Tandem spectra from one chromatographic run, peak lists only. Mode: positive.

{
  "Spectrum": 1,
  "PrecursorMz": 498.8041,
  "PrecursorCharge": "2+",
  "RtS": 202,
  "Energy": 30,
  "peaks": [[123.1170, 809], [129.7126, 478], [144.4975, 535], [216.1229, 999], [295.2696, 616], [391.7421, 555], [701.8885, 569]]
}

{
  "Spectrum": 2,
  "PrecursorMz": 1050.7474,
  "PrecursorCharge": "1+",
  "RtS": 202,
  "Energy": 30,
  "peaks": [[123.1257, 558], [163.9001, 595], [184.0735, 999], [206.8920, 608], [310.3394, 594], [558.8821, 625], [592.2793, 567]]
}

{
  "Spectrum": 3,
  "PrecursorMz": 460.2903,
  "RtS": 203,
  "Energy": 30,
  "peaks": [[74.0957, 281], [88.1120, 568], [119.0856, 999], [123.0816, 265]]
}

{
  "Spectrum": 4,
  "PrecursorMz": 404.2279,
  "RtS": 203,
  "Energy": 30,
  "peaks": [[59.0602, 485], [65.7297, 418], [82.3967, 519], [85.5365, 483], [88.1118, 999], [99.6176, 356], [123.0804, 482], [143.2761, 507], [145.3332, 502], [176.7074, 422]]
}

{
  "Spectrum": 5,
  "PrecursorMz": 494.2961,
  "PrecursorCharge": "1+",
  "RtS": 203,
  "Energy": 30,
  "peaks": [[84.9007, 805], [99.0437, 999], [153.0588, 777], [270.1771, 941]]
}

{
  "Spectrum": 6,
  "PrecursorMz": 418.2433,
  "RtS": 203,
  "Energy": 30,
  "peaks": [[68.9271, 404], [74.0965, 871], [88.1120, 999], [88.8904, 470], [115.0747, 460], [121.1014, 399], [123.0806, 509], [200.1521, 390], [266.2530, 440], [340.2950, 526]]
}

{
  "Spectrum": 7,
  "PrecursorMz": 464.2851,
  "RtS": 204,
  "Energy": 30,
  "peaks": [[88.1121, 999], [90.9518, 602], [97.0642, 831], [339.8619, 527], [379.6774, 545]]
}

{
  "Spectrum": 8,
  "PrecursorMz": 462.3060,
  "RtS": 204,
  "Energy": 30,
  "peaks": [[88.1119, 999], [97.0647, 275], [99.0442, 395], [102.1276, 693], [108.9085, 250], [111.0802, 275]]
}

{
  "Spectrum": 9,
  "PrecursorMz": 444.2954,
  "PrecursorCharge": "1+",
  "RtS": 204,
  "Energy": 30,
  "peaks": [[64.8526, 288], [69.1470, 252], [87.5662, 289], [88.1119, 999], [92.2521, 266], [92.7550, 260], [102.1277, 501], [123.2477, 266], [235.3779, 341]]
}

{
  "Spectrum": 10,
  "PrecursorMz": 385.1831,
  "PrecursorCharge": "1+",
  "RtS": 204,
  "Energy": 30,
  "peaks": [[76.1063, 650], [88.1121, 810], [109.0645, 827], [123.0801, 999], [123.1172, 811], [132.0439, 612], [278.1319, 547], [343.7431, 662]]
}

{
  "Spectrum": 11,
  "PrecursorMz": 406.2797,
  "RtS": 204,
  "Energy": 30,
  "peaks": [[88.1123, 999], [97.0645, 542], [126.0076, 496], [170.9664, 502]]
}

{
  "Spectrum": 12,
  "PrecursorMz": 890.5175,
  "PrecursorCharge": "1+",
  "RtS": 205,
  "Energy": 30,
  "peaks": [[184.0732, 999]]
}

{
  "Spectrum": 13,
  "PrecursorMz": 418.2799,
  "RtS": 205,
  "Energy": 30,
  "peaks": [[59.0603, 408], [74.0963, 353], [88.1121, 999], [121.1007, 520], [123.0806, 534], [266.2576, 382], [283.7150, 365]]
}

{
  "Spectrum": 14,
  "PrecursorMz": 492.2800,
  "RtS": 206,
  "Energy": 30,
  "peaks": [[59.0605, 579], [74.9159, 539], [76.9790, 540], [88.1122, 592], [97.0642, 711], [99.0438, 650], [123.0800, 527], [363.1706, 999], [364.1777, 591], [486.2766, 621]]
}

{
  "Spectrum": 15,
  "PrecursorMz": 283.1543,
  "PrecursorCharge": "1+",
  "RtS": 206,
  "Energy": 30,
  "peaks": [[60.5529, 830], [94.6605, 604], [109.3247, 841], [181.6538, 678], [226.9990, 609], [283.1504, 999]]
}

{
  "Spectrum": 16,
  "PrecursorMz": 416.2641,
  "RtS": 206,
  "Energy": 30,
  "peaks": [[85.0283, 830], [88.1121, 933], [102.1279, 673], [119.0856, 553], [223.8896, 409], [297.2787, 999], [318.0279, 420], [367.3055, 461]]
}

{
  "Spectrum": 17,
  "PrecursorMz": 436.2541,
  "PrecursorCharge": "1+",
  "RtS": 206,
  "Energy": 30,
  "peaks": [[59.0604, 654], [74.0853, 617], [99.0435, 999], [195.9855, 594], [299.9525, 637]]
}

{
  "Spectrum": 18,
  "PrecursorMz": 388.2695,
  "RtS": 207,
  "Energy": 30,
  "peaks": [[59.0606, 180], [87.0587, 165], [88.1119, 999], [162.8622, 186]]
}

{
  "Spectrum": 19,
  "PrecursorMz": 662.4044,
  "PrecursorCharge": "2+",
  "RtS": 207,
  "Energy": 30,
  "peaks": [[184.0732, 999], [216.1225, 140], [260.1486, 62], [298.2016, 58], [445.1751, 41], [555.3479, 66], [559.8013, 42], [662.4062, 252], [1026.6111, 44], [1182.4495, 45]]
}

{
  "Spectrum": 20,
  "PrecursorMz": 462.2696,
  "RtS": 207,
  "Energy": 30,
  "peaks": [[88.1120, 999], [97.0650, 341], [99.0446, 344], [102.1275, 287], [123.0805, 318], [438.6714, 261]]
}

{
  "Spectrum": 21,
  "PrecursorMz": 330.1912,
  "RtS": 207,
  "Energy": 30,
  "peaks": [[75.9612, 738], [88.1123, 999], [134.8657, 715], [169.0848, 871]]
}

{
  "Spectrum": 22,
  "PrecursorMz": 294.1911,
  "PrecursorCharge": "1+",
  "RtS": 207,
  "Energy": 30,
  "peaks": [[54.5844, 743], [101.0594, 799], [101.9768, 972], [112.6540, 897], [124.5603, 896], [157.7208, 999], [177.4292, 867], [256.5260, 871], [269.3096, 902]]
}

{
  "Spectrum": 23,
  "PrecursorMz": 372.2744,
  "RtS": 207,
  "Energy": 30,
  "peaks": [[88.1121, 999], [108.6107, 406], [144.1998, 390], [168.5838, 426], [312.7553, 367]]
}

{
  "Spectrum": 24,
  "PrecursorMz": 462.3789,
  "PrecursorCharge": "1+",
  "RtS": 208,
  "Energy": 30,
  "peaks": [[59.0604, 429], [82.0979, 366], [88.1120, 999], [99.0442, 725], [102.1273, 573], [106.1073, 348], [144.1025, 353], [216.1227, 420], [265.2554, 433], [342.8854, 371]]
}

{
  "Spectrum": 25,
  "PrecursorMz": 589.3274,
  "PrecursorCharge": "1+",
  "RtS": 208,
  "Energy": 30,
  "peaks": [[83.8697, 888], [102.0913, 994], [160.2036, 877], [223.2104, 999], [294.8392, 998], [545.3606, 864]]
}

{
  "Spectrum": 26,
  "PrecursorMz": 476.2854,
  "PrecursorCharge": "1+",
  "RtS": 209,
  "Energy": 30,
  "peaks": [[59.0603, 986], [66.0212, 463], [88.1116, 999], [102.1279, 488], [123.0803, 623], [138.1512, 408], [237.8814, 415], [421.9700, 449]]
}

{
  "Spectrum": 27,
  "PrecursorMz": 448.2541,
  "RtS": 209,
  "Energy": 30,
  "peaks": [[56.5654, 157], [59.4983, 148], [59.7585, 153], [72.2967, 159], [88.1119, 999], [97.0645, 217], [112.6820, 158], [132.7570, 161], [179.2553, 161], [243.3034, 184]]
}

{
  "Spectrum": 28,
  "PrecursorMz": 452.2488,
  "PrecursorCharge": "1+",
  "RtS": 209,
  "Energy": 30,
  "peaks": [[89.0596, 635], [95.0857, 265], [99.0435, 359], [133.0865, 999], [184.0728, 362], [239.1496, 763]]
}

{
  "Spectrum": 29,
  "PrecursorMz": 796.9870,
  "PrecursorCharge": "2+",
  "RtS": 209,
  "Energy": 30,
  "peaks": [[184.0734, 344], [184.1688, 136], [202.1073, 102], [216.1224, 417], [285.1821, 114], [385.2688, 138], [646.8978, 98], [689.9279, 107], [796.9879, 999], [1295.7625, 99]]
}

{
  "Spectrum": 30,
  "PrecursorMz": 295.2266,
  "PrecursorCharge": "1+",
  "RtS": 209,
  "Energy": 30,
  "peaks": [[109.1010, 999], [125.0959, 660]]
}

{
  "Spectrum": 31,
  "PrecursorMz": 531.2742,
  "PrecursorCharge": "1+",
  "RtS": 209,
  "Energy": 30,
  "peaks": [[104.1069, 29], [119.0854, 999], [133.0647, 111]]
}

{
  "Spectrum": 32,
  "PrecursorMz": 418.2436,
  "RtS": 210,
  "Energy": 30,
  "peaks": [[69.0699, 388], [74.0963, 482], [88.1121, 999], [95.0855, 566], [97.0642, 425], [99.0443, 423], [248.2444, 592], [265.2530, 711], [266.2559, 761], [340.2927, 940]]
}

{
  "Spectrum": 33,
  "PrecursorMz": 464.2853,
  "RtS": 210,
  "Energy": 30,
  "peaks": [[88.1120, 999], [88.1187, 504], [123.0814, 539], [171.1377, 549], [173.1289, 506], [318.1809, 539], [446.3582, 519]]
}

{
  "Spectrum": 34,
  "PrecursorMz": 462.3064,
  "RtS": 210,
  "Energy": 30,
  "peaks": [[88.1122, 967], [97.0646, 483], [99.0445, 532], [102.1278, 794], [123.1167, 736], [144.1021, 999], [228.8584, 583], [265.2525, 559], [346.7889, 467], [431.4091, 513]]
}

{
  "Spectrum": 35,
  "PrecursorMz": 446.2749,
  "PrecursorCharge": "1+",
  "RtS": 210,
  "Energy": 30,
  "peaks": [[55.0545, 268], [76.9913, 268], [88.1117, 999], [97.0647, 350], [102.1275, 573], [231.8778, 297], [352.3844, 320], [361.3650, 289], [362.2742, 282]]
}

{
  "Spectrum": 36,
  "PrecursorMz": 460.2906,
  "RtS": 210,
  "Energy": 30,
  "peaks": [[59.0607, 327], [74.0965, 364], [88.1121, 497], [102.1276, 330], [119.0853, 999], [220.8380, 359]]
}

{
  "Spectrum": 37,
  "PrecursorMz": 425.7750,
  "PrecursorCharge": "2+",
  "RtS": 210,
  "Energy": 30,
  "peaks": [[123.0801, 143], [123.1163, 207], [184.1347, 138], [284.6841, 386], [285.1875, 164], [384.7359, 496], [425.7758, 999], [485.2859, 136], [514.3702, 98]]
}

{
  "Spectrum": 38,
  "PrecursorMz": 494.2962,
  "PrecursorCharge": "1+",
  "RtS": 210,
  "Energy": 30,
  "peaks": [[123.1163, 890], [149.0891, 969], [375.7596, 901], [481.9015, 999]]
}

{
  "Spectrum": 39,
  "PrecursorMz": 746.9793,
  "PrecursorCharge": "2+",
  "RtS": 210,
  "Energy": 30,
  "peaks": [[166.1591, 155], [184.0735, 935], [184.1698, 332], [216.1227, 526], [260.1503, 183], [298.2009, 138], [498.3313, 140], [696.9453, 192], [746.9780, 999], [1310.7815, 153]]
}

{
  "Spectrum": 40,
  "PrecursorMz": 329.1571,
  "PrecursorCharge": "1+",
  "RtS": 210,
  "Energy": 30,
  "peaks": [[65.1612, 748], [109.1010, 728], [254.6403, 999], [273.8190, 779]]
}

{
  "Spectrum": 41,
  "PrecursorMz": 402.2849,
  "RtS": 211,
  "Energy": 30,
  "peaks": [[55.8921, 307], [73.8754, 321], [88.1122, 999], [89.0632, 385], [109.1009, 378], [123.0804, 616], [127.1121, 578], [137.9124, 385], [158.8708, 343], [190.1049, 328]]
}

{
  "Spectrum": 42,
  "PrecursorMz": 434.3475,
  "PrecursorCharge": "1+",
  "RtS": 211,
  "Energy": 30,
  "peaks": [[74.0964, 417], [88.1122, 971], [97.0647, 384], [174.8398, 363], [184.0733, 485], [247.2416, 359], [265.2527, 999], [339.2885, 753], [368.3914, 325]]
}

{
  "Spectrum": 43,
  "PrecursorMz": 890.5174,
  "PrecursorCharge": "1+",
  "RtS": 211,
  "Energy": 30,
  "peaks": [[184.0732, 999], [185.0774, 27]]
}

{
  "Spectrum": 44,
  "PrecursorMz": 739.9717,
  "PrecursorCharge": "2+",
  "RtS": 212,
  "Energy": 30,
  "peaks": [[157.0871, 171], [184.0734, 715], [184.1696, 190], [246.1341, 275], [298.0940, 165], [481.1932, 145], [617.9082, 206], [618.4053, 209], [739.9725, 999], [1286.1444, 201]]
}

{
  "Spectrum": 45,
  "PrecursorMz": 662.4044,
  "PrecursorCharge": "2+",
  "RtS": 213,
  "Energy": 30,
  "peaks": [[184.0732, 999], [216.1230, 124], [260.1504, 39], [298.2031, 41], [413.7547, 32], [555.3502, 39], [555.8491, 29], [662.4067, 211], [1026.6100, 59], [1027.6278, 28]]
}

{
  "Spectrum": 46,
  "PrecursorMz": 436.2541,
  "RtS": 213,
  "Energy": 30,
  "peaks": [[97.0649, 556], [99.0440, 999], [382.3749, 555], [403.3811, 549]]
}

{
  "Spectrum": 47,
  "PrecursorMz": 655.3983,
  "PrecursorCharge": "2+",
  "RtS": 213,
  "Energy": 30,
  "peaks": [[202.1080, 344], [216.1229, 849], [246.1327, 791], [284.6828, 344], [447.7894, 368], [533.3304, 395], [548.3393, 397], [582.2489, 872], [638.3142, 616], [655.3947, 999]]
}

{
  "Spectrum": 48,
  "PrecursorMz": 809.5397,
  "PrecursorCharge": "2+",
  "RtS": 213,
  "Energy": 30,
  "peaks": [[184.0732, 167], [385.2705, 140], [517.3568, 124], [617.9036, 137], [658.9476, 141], [659.4510, 95], [809.5406, 999], [1151.7386, 98], [1434.8938, 176], [1435.9135, 149]]
}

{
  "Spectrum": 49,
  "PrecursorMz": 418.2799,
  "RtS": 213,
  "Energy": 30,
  "peaks": [[51.0426, 409], [74.0966, 465], [88.1121, 999], [158.9209, 376]]
}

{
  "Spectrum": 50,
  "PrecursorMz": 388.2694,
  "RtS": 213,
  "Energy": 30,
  "peaks": [[57.5376, 175], [74.8771, 154], [80.6881, 166], [84.5999, 179], [88.1122, 999], [147.4960, 149], [151.2878, 177]]
}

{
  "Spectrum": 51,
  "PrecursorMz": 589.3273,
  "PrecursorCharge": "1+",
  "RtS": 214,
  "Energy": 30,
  "peaks": [[116.8601, 343], [119.0856, 999], [315.2333, 333], [331.8869, 355], [337.0061, 330], [349.1406, 316]]
}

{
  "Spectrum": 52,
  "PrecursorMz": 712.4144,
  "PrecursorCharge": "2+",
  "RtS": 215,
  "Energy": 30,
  "peaks": [[184.0731, 453], [202.1077, 181], [216.1230, 999], [284.6835, 134], [298.2021, 198], [360.1673, 157], [605.3561, 212], [605.8533, 155], [712.4133, 569], [1126.6284, 191]]
}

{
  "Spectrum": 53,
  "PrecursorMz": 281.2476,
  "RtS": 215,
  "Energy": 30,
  "peaks": [[54.9119, 372], [69.9875, 366], [104.9924, 999], [120.9574, 359], [162.9102, 405]]
}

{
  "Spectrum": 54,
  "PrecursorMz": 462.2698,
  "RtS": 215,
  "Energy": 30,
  "peaks": [[59.0604, 318], [88.1121, 999], [99.9962, 292], [102.1281, 330], [431.4434, 265]]
}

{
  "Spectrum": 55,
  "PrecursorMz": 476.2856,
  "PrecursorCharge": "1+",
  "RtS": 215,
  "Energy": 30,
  "peaks": [[59.0604, 764], [68.9762, 664], [88.1118, 999], [97.0647, 626], [99.0436, 786], [102.1282, 959], [191.2168, 632], [193.2387, 647], [364.1727, 972]]
}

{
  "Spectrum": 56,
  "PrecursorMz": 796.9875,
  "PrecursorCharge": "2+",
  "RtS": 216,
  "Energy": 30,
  "peaks": [[184.0732, 474], [184.1689, 270], [202.1077, 225], [216.1228, 537], [285.1815, 174], [646.3923, 162], [689.9332, 211], [690.4286, 131], [796.9853, 999], [1295.7731, 178]]
}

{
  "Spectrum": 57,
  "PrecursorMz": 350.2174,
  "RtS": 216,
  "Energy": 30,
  "peaks": [[61.3174, 810], [65.2560, 697], [72.4861, 845], [80.4786, 757], [124.0410, 803], [130.8028, 758], [140.5341, 701], [151.0967, 999], [184.0730, 828], [194.4442, 708]]
}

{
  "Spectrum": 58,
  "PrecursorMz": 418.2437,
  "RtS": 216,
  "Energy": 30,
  "peaks": [[80.8948, 366], [88.1123, 999], [108.1456, 334], [123.0799, 374], [153.1971, 341], [187.8200, 363], [363.1681, 332], [373.3286, 320], [402.1855, 418]]
}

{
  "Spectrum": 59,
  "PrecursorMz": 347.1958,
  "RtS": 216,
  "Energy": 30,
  "peaks": [[59.0603, 127], [100.0730, 93], [214.8492, 104], [250.3099, 98], [347.1948, 999]]
}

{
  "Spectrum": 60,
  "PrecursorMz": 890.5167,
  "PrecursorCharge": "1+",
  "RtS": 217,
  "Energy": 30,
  "peaks": [[124.9997, 34], [184.0732, 999], [185.0765, 28]]
}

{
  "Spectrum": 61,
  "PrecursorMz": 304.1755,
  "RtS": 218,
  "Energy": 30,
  "peaks": [[77.0486, 999], [82.5317, 818], [137.9931, 795], [157.6198, 854], [176.5276, 855]]
}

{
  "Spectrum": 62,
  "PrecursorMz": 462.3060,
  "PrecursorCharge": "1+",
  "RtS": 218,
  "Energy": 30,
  "peaks": [[59.0603, 511], [88.1121, 999], [99.0443, 592], [102.1281, 493], [172.0260, 452], [262.9311, 432], [301.2193, 429]]
}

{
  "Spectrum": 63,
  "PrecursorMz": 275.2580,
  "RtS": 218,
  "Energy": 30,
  "peaks": [[63.6239, 822], [125.4671, 999], [133.7168, 774], [144.4486, 825], [171.1195, 769]]
}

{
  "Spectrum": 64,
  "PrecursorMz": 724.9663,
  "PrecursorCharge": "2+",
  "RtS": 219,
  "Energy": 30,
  "peaks": [[184.0732, 337], [202.1075, 175], [216.1229, 513], [476.3168, 121], [517.3570, 132], [617.9062, 154], [618.4059, 149], [724.9667, 999], [1151.7332, 142], [1265.7655, 173]]
}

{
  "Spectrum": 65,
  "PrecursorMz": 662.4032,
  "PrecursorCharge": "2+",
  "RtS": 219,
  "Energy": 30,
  "peaks": [[184.0732, 999], [216.1229, 35], [662.4075, 93]]
}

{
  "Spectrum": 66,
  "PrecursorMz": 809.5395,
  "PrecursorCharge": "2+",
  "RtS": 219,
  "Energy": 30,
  "peaks": [[184.1696, 232], [385.2699, 133], [517.3555, 88], [617.9044, 115], [658.9460, 167], [659.4476, 98], [809.5399, 999], [1151.7354, 109], [1434.9139, 141], [1435.9036, 97]]
}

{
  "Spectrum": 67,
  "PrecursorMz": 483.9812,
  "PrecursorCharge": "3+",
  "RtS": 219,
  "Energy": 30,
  "peaks": [[202.1073, 699], [216.1223, 999], [284.1838, 490], [284.6830, 404], [334.7278, 696], [391.7418, 619], [412.2750, 418], [412.6074, 566], [483.9802, 967], [585.3774, 492]]
}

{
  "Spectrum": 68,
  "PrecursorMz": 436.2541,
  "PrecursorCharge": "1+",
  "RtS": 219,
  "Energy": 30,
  "peaks": [[88.1125, 853], [99.0438, 999], [356.0241, 748], [388.0652, 809]]
}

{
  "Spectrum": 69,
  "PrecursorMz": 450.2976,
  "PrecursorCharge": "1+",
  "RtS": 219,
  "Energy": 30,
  "peaks": [[55.7221, 365], [62.1957, 318], [88.1119, 999], [102.4654, 314], [109.1003, 330], [188.1478, 300]]
}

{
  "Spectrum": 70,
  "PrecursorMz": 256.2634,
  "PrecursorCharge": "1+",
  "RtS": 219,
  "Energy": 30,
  "peaks": [[51.2510, 79], [68.2523, 82], [96.6568, 83], [97.5704, 79], [111.0438, 85], [144.4578, 76], [179.3501, 82], [180.5029, 82], [256.2631, 999]]
}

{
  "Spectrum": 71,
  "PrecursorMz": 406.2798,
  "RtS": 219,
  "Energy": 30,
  "peaks": [[55.0539, 481], [88.1121, 775], [97.0647, 999], [123.1171, 550], [131.8907, 501], [148.9153, 573]]
}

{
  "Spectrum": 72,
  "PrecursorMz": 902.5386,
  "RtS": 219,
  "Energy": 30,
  "peaks": [[184.0732, 999], [185.0773, 44], [869.8840, 25]]
}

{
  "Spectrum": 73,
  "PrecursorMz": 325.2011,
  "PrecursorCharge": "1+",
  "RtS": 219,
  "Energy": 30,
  "peaks": [[91.0388, 763], [123.0802, 890], [123.1169, 998], [143.9743, 765], [169.0865, 999], [306.7614, 660]]
}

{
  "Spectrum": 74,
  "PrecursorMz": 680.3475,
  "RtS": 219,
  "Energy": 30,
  "peaks": [[88.1122, 102], [118.1272, 94], [184.0734, 526], [383.3330, 124], [486.8197, 105], [525.1818, 285], [581.2441, 999], [615.0561, 124], [637.3085, 358]]
}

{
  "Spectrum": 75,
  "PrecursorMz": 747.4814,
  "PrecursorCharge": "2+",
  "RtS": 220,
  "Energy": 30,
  "peaks": [[184.0731, 999], [216.1220, 271], [338.1558, 133], [357.8012, 132], [391.9040, 129], [486.5858, 124], [498.3336, 172], [747.4821, 860], [912.5543, 145], [1196.7733, 138]]
}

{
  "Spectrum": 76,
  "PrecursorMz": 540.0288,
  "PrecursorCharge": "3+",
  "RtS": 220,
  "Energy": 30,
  "peaks": [[202.1077, 221], [334.7272, 490], [375.7669, 147], [476.3171, 226], [485.2854, 153], [540.0288, 999], [585.3731, 227], [717.9590, 232], [718.4608, 145], [868.5483, 218]]
}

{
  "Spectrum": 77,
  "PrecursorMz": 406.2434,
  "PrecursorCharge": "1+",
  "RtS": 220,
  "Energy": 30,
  "peaks": [[88.1119, 999], [97.0650, 708], [103.0013, 662], [175.1837, 546], [284.6855, 758]]
}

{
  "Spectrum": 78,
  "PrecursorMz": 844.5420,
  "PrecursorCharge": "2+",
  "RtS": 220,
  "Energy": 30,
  "peaks": [[166.1589, 253], [184.0732, 511], [202.1077, 283], [216.1228, 470], [285.1806, 175], [298.2011, 316], [312.7146, 205], [341.2442, 191], [423.3228, 212], [844.5421, 999]]
}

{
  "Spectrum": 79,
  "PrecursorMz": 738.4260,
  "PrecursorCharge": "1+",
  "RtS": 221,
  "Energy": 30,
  "peaks": [[102.1275, 999], [184.0735, 114], [188.9707, 31], [274.8094, 24], [281.1849, 31], [430.5280, 29]]
}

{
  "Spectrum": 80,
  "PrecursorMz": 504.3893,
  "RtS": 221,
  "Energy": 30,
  "peaks": [[59.0602, 476], [78.9809, 418], [88.1119, 999], [99.0441, 380], [102.1280, 568], [123.0800, 331], [128.0154, 487], [128.8521, 401], [278.7222, 402]]
}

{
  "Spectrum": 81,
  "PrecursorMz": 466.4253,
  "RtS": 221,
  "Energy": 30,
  "peaks": [[88.1121, 843], [120.0578, 999], [123.1173, 999], [270.0023, 817]]
}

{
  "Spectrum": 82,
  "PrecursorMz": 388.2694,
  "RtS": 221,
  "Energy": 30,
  "peaks": [[57.7160, 204], [81.0500, 226], [88.1118, 999], [141.4805, 222]]
}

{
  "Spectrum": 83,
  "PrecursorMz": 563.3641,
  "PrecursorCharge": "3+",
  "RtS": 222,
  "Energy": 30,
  "peaks": [[202.1077, 566], [216.1223, 582], [285.1840, 275], [312.7153, 522], [313.2163, 292], [325.7246, 244], [454.3021, 214], [485.2893, 356], [492.3262, 448], [563.3644, 999]]
}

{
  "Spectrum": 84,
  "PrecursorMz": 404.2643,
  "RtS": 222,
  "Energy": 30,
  "peaks": [[59.8993, 312], [65.8932, 380], [73.9261, 356], [88.1121, 999], [97.0648, 413], [99.0439, 368], [101.0594, 309], [123.1177, 353]]
}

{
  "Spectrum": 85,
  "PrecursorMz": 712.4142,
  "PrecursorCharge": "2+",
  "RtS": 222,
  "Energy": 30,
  "peaks": [[184.0734, 999], [202.1084, 86], [216.1233, 300], [284.6842, 154], [285.1839, 100], [360.1690, 144], [391.7360, 88], [442.2480, 84], [533.3357, 129], [653.3444, 107]]
}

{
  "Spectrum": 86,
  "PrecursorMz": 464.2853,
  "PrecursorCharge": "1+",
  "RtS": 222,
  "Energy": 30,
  "peaks": [[60.0222, 208], [88.1121, 250], [117.8390, 242], [123.1172, 286], [181.9018, 243], [292.3004, 999], [310.3105, 467], [446.2998, 293]]
}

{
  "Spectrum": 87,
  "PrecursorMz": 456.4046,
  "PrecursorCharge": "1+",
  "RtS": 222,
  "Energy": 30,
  "peaks": [[88.1121, 999], [123.1176, 588], [181.1949, 503], [183.1976, 467], [207.7577, 523], [384.0259, 605]]
}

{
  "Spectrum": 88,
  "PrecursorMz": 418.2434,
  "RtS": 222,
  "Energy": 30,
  "peaks": [[64.9875, 442], [88.1119, 999], [102.1273, 575], [106.8494, 430], [137.1327, 433], [156.0271, 443], [359.4446, 471]]
}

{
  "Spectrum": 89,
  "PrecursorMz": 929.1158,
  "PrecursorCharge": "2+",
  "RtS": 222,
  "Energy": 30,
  "peaks": [[166.1590, 194], [184.0731, 233], [184.1696, 259], [202.1072, 156], [341.2459, 260], [617.9057, 127], [759.4915, 130], [894.5707, 197], [929.1180, 999], [1151.7274, 131]]
}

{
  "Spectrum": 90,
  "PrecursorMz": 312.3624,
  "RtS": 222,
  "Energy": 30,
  "peaks": [[62.0600, 999], [83.0852, 97], [109.1013, 102], [312.3614, 585]]
}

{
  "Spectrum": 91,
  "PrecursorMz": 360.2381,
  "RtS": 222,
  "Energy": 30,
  "peaks": [[51.9275, 473], [58.8909, 438], [60.0805, 507], [88.1119, 999], [220.0105, 569], [297.1443, 493]]
}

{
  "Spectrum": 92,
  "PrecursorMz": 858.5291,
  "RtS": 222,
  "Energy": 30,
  "peaks": [[184.0732, 999], [185.0773, 26]]
}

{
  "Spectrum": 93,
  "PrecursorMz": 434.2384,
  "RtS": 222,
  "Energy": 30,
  "peaks": [[74.0974, 565], [87.9086, 484], [88.1121, 999], [97.0647, 669], [113.0595, 496], [140.0552, 488], [148.8603, 501]]
}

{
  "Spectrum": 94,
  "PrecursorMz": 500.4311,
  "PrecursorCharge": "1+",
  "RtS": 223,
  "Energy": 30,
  "peaks": [[59.0606, 674], [70.9356, 547], [82.1048, 513], [88.1119, 999], [95.0853, 509], [102.1277, 875], [123.1165, 562]]
}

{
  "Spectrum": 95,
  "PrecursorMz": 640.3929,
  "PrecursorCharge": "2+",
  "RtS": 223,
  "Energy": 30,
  "peaks": [[202.1065, 226], [216.1228, 999], [298.2011, 183], [391.7426, 249], [432.7829, 199], [485.2857, 151], [533.3318, 293], [533.8345, 197], [640.3956, 572], [982.5806, 231]]
}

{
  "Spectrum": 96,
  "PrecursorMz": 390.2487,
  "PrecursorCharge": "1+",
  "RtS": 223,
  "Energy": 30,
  "peaks": [[52.6002, 378], [80.5988, 366], [88.1121, 999], [149.0230, 741]]
}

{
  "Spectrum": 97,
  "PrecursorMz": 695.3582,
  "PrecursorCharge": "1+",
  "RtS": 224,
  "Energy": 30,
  "peaks": [[108.2107, 374], [124.0757, 406], [184.0739, 999], [371.5971, 407]]
}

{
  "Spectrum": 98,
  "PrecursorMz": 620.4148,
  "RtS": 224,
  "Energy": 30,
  "peaks": [[84.0809, 23], [86.0965, 27], [102.0912, 28], [123.1164, 50], [140.1429, 26], [184.0731, 999], [184.1694, 23], [202.1069, 63], [312.7155, 36], [479.3388, 33]]
}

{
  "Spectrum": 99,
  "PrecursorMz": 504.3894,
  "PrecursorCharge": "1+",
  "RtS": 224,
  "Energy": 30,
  "peaks": [[57.0702, 145], [59.0603, 999], [133.7713, 166], [322.0133, 151]]
}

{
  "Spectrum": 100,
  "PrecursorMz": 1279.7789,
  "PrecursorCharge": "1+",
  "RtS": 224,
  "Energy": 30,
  "peaks": [[166.1596, 199], [216.1228, 999], [285.1804, 155], [298.2012, 310], [499.3000, 234], [581.3810, 150], [782.4810, 119], [864.5605, 214], [1065.6642, 206], [1279.7778, 897]]
}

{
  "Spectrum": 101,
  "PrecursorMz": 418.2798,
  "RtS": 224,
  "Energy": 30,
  "peaks": [[74.3280, 469], [75.5625, 475], [79.5564, 451], [88.1121, 999], [113.5834, 487], [157.2234, 539], [370.5943, 467], [407.3022, 488]]
}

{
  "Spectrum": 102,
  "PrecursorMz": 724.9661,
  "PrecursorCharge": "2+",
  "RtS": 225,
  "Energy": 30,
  "peaks": [[184.1693, 233], [202.1071, 125], [216.1228, 459], [476.3167, 159], [517.3554, 139], [574.3702, 117], [617.9056, 169], [618.4089, 108], [724.9663, 999], [1151.7283, 138]]
}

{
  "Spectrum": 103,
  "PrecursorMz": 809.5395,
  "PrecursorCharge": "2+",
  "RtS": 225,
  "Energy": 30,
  "peaks": [[184.0732, 163], [184.1695, 486], [285.1809, 136], [385.2706, 179], [517.3553, 152], [617.9034, 165], [658.9456, 272], [659.4455, 211], [809.5397, 999], [1151.7284, 166]]
}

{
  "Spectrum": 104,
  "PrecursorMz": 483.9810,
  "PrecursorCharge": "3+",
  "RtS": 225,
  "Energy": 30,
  "peaks": [[202.1079, 518], [216.1232, 655], [284.6840, 693], [285.1841, 348], [334.7276, 365], [412.2747, 368], [412.6089, 377], [483.9821, 999], [585.3766, 429], [699.4088, 313]]
}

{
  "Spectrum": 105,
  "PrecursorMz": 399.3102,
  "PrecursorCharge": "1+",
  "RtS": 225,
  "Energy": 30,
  "peaks": [[69.0700, 253], [97.1018, 310], [102.1274, 285], [109.1010, 329], [117.0546, 854], [123.0821, 286], [265.2542, 424], [339.2885, 381], [381.3018, 486], [399.3070, 999]]
}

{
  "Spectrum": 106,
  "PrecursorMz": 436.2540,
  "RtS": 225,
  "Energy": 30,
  "peaks": [[55.0186, 744], [88.1120, 999], [97.0648, 905], [99.0439, 877], [405.7505, 769]]
}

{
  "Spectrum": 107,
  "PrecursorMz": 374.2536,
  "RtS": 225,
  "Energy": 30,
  "peaks": [[50.3170, 943], [62.0725, 999], [71.6291, 857], [157.0995, 874], [309.1758, 963]]
}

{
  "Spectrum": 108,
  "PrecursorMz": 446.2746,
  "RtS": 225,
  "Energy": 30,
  "peaks": [[88.1123, 999], [187.8537, 407], [303.2316, 402], [325.2018, 380], [360.7948, 411], [393.0095, 382]]
}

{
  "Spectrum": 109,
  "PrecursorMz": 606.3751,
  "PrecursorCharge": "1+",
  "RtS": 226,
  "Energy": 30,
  "peaks": [[73.9095, 152], [124.0763, 196], [182.1180, 143], [184.0737, 999], [327.2916, 160], [336.8338, 188], [339.2872, 173], [548.3369, 172], [586.8974, 173]]
}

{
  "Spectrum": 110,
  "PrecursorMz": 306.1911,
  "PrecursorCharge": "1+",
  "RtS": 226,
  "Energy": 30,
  "peaks": [[76.7567, 486], [88.4471, 519], [109.1070, 529], [113.0602, 999], [152.6373, 635], [160.5488, 526], [207.5355, 582]]
}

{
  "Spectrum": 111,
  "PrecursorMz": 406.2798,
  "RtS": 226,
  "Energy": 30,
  "peaks": [[88.1120, 999], [123.0799, 897], [160.1788, 704], [209.9100, 714], [220.7966, 727], [221.9774, 759]]
}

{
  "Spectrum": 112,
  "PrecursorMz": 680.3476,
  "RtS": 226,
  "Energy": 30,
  "peaks": [[139.0742, 51], [163.9363, 51], [176.1930, 51], [184.0740, 182], [393.0869, 59], [525.1792, 309], [581.2422, 999], [582.2477, 83], [606.9797, 49], [637.3058, 571]]
}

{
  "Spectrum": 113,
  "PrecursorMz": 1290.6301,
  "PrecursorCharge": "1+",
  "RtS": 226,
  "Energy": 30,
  "peaks": [[205.1247, 86], [525.1799, 161], [581.2449, 999], [637.3068, 975], [1105.7909, 105]]
}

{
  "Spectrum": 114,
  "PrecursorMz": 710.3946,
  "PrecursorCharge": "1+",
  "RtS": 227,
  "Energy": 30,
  "peaks": [[77.8911, 435], [184.0736, 999], [362.6794, 557], [611.1418, 492]]
}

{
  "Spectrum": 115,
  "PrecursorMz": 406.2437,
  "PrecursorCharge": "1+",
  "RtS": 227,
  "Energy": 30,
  "peaks": [[88.1122, 999], [119.1398, 515], [179.1407, 500], [255.0229, 506], [333.1262, 508]]
}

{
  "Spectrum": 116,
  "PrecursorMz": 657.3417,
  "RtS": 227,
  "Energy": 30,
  "peaks": [[88.1126, 643], [580.0179, 519], [584.2554, 738], [640.3124, 999]]
}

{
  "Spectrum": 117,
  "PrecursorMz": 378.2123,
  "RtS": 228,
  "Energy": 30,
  "peaks": [[57.0333, 586], [97.0650, 999], [99.0440, 909], [101.0596, 503], [111.0803, 480], [184.0736, 685], [188.1781, 400], [198.7720, 452], [312.6936, 541], [363.3781, 513]]
}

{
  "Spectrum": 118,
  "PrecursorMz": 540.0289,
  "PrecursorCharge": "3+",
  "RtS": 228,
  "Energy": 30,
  "peaks": [[184.0737, 245], [284.6836, 252], [327.1996, 278], [334.7284, 436], [335.2307, 274], [375.7648, 250], [476.3183, 252], [506.6636, 239], [540.0291, 999], [585.3716, 311]]
}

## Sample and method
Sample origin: Caenorhabditis elegans
Mass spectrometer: Thermo Orbitrap ID-X Tribrid
Sample: material: whole worms (day 1 adults); method: positive mode lipidomics, C18; medium: NGM plates with OP50, 51 mM NaCl; genotype: wild type; time: day 1 adult; chromatography: Reversed phase; Thermo Accucore Vanquish C18+ UHPLC (100 x 2.1mm, 1.5um)
Dataset: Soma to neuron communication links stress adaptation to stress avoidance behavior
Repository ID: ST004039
